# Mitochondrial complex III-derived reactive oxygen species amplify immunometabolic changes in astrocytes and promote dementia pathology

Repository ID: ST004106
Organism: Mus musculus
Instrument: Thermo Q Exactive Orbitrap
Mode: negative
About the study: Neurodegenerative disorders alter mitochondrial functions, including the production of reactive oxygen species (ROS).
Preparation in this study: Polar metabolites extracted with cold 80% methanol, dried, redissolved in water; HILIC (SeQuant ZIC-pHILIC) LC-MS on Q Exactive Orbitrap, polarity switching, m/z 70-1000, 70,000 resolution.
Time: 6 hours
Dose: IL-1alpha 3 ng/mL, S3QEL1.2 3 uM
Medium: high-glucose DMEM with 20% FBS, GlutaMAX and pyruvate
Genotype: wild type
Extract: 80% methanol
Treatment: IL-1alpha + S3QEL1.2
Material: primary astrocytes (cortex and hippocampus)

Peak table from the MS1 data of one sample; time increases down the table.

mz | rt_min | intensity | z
695.312 | 1.78 | 7.3e4 | 1
816.533 | 1.78 | 5.7e4 | -
826.559 | 1.78 | 5.3e4 | -
241.056 | 1.78 | 4.9e4 | -
714.507 | 1.78 | 4.8e4 | -
813.547 | 1.78 | 4.4e4 | -
846.583 | 1.78 | 3.5e4 | -
816.576 | 1.80 | 4.4e5 | 1
239.060 | 1.80 | 3.9e5 | -
838.560 | 1.80 | 3.5e5 | 1
556.123 | 1.80 | 2.4e5 | 1
465.289 | 1.80 | 1.6e5 | 1
804.576 | 1.80 | 1.4e5 | 1
894.623 | 1.80 | 1.3e5 | 1
223.028 | 1.80 | 1.1e5 | -
776.558 | 1.80 | 9.6e4 | 1
824.581 | 1.80 | 8.8e4 | 1
742.539 | 1.80 | 8.1e4 | 1
792.542 | 1.80 | 7.4e4 | 1
854.589 | 1.80 | 6.6e4 | 1
421.227 | 1.80 | 5.9e4 | -
307.195 | 1.80 | 5.3e4 | -
583.143 | 1.80 | 4.8e4 | -
826.594 | 1.80 | 4.2e4 | -
91.069 | 1.80 | 3.6e4 | -
766.540 | 1.82 | 4.1e5 | 1
834.529 | 1.82 | 2.6e5 | 1
836.543 | 1.82 | 2.4e5 | 1
287.143 | 1.82 | 1.8e5 | 2
738.508 | 1.82 | 1.7e5 | 1
388.155 | 1.82 | 1.6e5 | -
774.543 | 1.82 | 1.4e5 | 1
339.200 | 1.82 | 1.4e5 | -
467.305 | 1.82 | 1.1e5 | -
90.958 | 1.82 | 6.8e4 | -
814.560 | 1.82 | 6.8e4 | 1
764.550 | 1.82 | 6.4e4 | -
862.560 | 1.82 | 5.8e4 | 1
830.591 | 1.82 | 4.3e4 | -
726.544 | 1.82 | 3.5e4 | -
736.492 | 1.82 | 3.3e4 | -
750.543 | 1.84 | 2.2e5 | 1
846.620 | 1.84 | 1.4e5 | 1
857.518 | 1.84 | 1.3e5 | -
794.545 | 1.84 | 1.3e5 | 1
716.523 | 1.84 | 1.1e5 | 1
343.170 | 1.84 | 8.2e4 | -
240.059 | 1.84 | 5.6e4 | -
166.040 | 1.84 | 4.3e4 | -
827.600 | 1.84 | 4.0e4 | -
358.296 | 1.84 | 4.0e4 | -
357.280 | 1.84 | 3.4e4 | -
359.296 | 1.84 | 3.4e4 | -
792.578 | 1.86 | 4.1e5 | 1
325.184 | 1.86 | 3.5e5 | 1
810.529 | 1.86 | 2.5e5 | 1
883.534 | 1.86 | 2.1e5 | 1
280.135 | 1.86 | 1.7e5 | 2
820.566 | 1.86 | 1.7e5 | -
558.120 | 1.86 | 1.6e5 | 1
473.218 | 1.86 | 8.7e4 | -
297.280 | 1.86 | 8.3e4 | -
584.171 | 1.86 | 8.3e4 | -
808.513 | 1.86 | 6.5e4 | 1
283.243 | 1.86 | 5.3e4 | -
283.279 | 1.86 | 5.0e4 | -
72.985 | 1.86 | 4.1e4 | -
73.250 | 1.86 | 3.6e4 | -
70.565 | 1.86 | 3.5e4 | -
760.568 | 1.86 | 3.3e4 | -
467.265 | 1.86 | 3.2e4 | -
309.280 | 1.88 | 3.1e5 | 1
788.545 | 1.88 | 2.6e5 | 1
333.280 | 1.88 | 2.4e5 | 1
319.264 | 1.88 | 1.0e5 | -
205.159 | 1.88 | 9.0e4 | -
250.145 | 1.88 | 9.0e4 | -
786.529 | 1.88 | 6.8e4 | 1
832.607 | 1.88 | 5.7e4 | -
138.031 | 1.88 | 4.7e4 | -
439.273 | 1.88 | 4.2e4 | -
121.041 | 1.88 | 4.2e4 | -
274.124 | 1.90 | 2.3e5 | 2
272.119 | 1.90 | 1.8e5 | 2
547.261 | 1.90 | 1.1e5 | -
297.153 | 1.90 | 9.4e4 | -
858.521 | 1.90 | 8.5e4 | 1
303.219 | 1.90 | 8.4e4 | -
311.296 | 1.90 | 7.8e4 | -
789.611 | 1.90 | 7.8e4 | -
760.515 | 1.90 | 7.4e4 | 1
388.253 | 1.90 | 7.4e4 | -
293.249 | 1.90 | 7.0e4 | -
445.199 | 1.90 | 6.1e4 | -
384.312 | 1.90 | 5.4e4 | -
295.093 | 1.90 | 4.9e4 | -
356.263 | 1.90 | 4.3e4 | -
752.554 | 1.90 | 4.0e4 | -
70.314 | 1.90 | 3.9e4 | -
871.689 | 1.90 | 3.8e4 | -
75.810 | 1.90 | 3.8e4 | -
787.597 | 1.90 | 3.7e4 | -
761.581 | 1.92 | 3.3e5 | 1
311.168 | 1.92 | 2.9e5 | 1
341.269 | 1.92 | 1.7e5 | -
270.252 | 1.92 | 1.5e5 | -
266.119 | 1.92 | 9.1e4 | -
759.565 | 1.92 | 8.5e4 | -
291.233 | 1.92 | 7.7e4 | -
114.936 | 1.92 | 6.7e4 | -
393.228 | 1.92 | 5.5e4 | -
794.579 | 1.92 | 4.8e4 | -
85.004 | 1.92 | 4.5e4 | -
239.067 | 1.92 | 3.5e4 | -
307.264 | 1.94 | 3.6e5 | 1
259.111 | 1.94 | 3.1e5 | 2
295.264 | 1.94 | 1.8e5 | -
354.247 | 1.94 | 1.6e5 | 1
544.167 | 1.94 | 9.6e4 | -
821.571 | 1.94 | 9.4e4 | -
363.210 | 1.94 | 6.4e4 | -
546.165 | 1.94 | 4.7e4 | -
411.239 | 1.94 | 4.6e4 | -
258.103 | 1.94 | 4.6e4 | -
782.497 | 1.94 | 3.6e4 | -
347.259 | 1.94 | 3.5e4 | -
199.134 | 1.94 | 3.3e4 | -
122.025 | 1.96 | 4.2e5 | -
211.134 | 1.96 | 2.6e5 | -
255.222 | 1.96 | 1.5e5 | -
339.209 | 1.96 | 1.2e5 | -
351.221 | 1.96 | 7.1e4 | -
327.253 | 1.96 | 6.4e4 | -
337.236 | 1.96 | 6.3e4 | -
317.225 | 1.96 | 6.1e4 | -
294.065 | 1.96 | 5.6e4 | -
239.140 | 1.96 | 5.6e4 | -
458.239 | 1.96 | 5.0e4 | -
700.528 | 1.96 | 4.4e4 | -
341.206 | 1.96 | 4.0e4 | -
307.145 | 1.98 | 3.9e5 | 1
271.228 | 1.98 | 3.3e5 | -
277.217 | 1.98 | 3.0e5 | 1
279.160 | 1.98 | 9.9e4 | -
281.264 | 1.98 | 7.9e4 | -
317.250 | 1.98 | 6.9e4 | -
303.251 | 1.98 | 6.6e4 | -
283.280 | 1.98 | 6.0e4 | -
790.615 | 1.98 | 5.9e4 | -
281.262 | 1.98 | 5.5e4 | -
299.222 | 1.98 | 4.4e4 | -
520.124 | 1.98 | 4.2e4 | -
363.252 | 1.98 | 4.1e4 | -
447.134 | 2.00 | 1.3e5 | -
399.221 | 2.00 | 6.4e4 | -
127.003 | 2.00 | 5.8e4 | -
763.589 | 2.00 | 4.8e4 | -
528.273 | 2.00 | 3.9e4 | -
327.145 | 2.00 | 3.1e4 | -
297.243 | 2.02 | 4.4e5 | 1
195.139 | 2.02 | 1.4e5 | -
144.965 | 2.02 | 1.1e5 | -
295.227 | 2.02 | 8.7e4 | -
291.209 | 2.02 | 3.7e4 | -
213.015 | 2.02 | 3.2e4 | -
319.228 | 2.04 | 1.6e5 | 1
353.049 | 2.04 | 1.3e5 | -
295.069 | 2.04 | 1.0e5 | -
235.170 | 2.04 | 6.8e4 | -
247.170 | 2.04 | 6.7e4 | -
293.212 | 2.04 | 6.2e4 | -
630.377 | 2.04 | 5.1e4 | -
744.552 | 2.04 | 4.8e4 | -
142.026 | 2.04 | 3.9e4 | -
377.236 | 2.04 | 3.3e4 | -
283.080 | 2.04 | 3.2e4 | -
265.217 | 2.04 | 3.0e4 | -
269.212 | 2.06 | 3.2e5 | 1
299.259 | 2.06 | 2.5e5 | 1
277.144 | 2.06 | 1.8e5 | -
548.108 | 2.06 | 1.0e5 | 1
339.181 | 2.06 | 6.8e4 | -
272.231 | 2.06 | 6.0e4 | -
299.201 | 2.06 | 4.8e4 | -
72.009 | 2.06 | 3.2e4 | -
283.228 | 2.06 | 3.0e4 | -
185.057 | 2.06 | 3.0e4 | -
225.186 | 2.08 | 2.8e5 | 1
141.019 | 2.08 | 1.1e5 | -
311.223 | 2.08 | 9.3e4 | -
243.196 | 2.08 | 7.8e4 | -
155.071 | 2.08 | 7.7e4 | -
628.362 | 2.08 | 5.7e4 | -
451.273 | 2.08 | 4.5e4 | -
295.155 | 2.08 | 4.3e4 | -
140.010 | 2.08 | 3.8e4 | -
152.046 | 2.08 | 3.7e4 | -
213.186 | 2.10 | 2.9e5 | 1
277.181 | 2.10 | 1.2e5 | -
215.038 | 2.10 | 9.5e4 | -
